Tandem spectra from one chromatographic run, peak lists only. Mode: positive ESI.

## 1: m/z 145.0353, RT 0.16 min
	56.9653: 3
	62.9295: 2
	71.0495: 2
	84.9598: 100
	97.0078: 3
	99.0441: 8
	102.9703: 25
	120.9809: 13
	121.9662: 11
	122.0193: 46
	127.0388: 2

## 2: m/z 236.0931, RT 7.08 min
	151.8588: 7
	172.9779: 11
	197.2504: 7
	218.8671: 7
	236.0934: 100

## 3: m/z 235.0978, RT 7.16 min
	99.9868: 7
	170.9579: 34
	235.0984: 100

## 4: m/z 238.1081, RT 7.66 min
	63.9808: 3
	83.9133: 3
	90.9767: 82
	131.8717: 3
	155.1806: 3
	188.8247: 3
	238.1094: 100

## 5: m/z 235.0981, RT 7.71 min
	57.0706: 7
	70.8873: 6
	123.0789: 7
	170.9577: 10
	235.0982: 100

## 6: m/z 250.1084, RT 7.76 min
	50.0244: 4
	56.0748: 4
	182.8953: 23
	250.1089: 100

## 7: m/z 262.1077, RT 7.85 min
	58.0657: 13
	80.9481: 8
	90.9766: 100
	244.1180: 10
	262.1093: 47

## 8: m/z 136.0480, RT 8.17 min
	59.9161: 17
	86.8718: 19
	109.0762: 37
	136.0495: 100
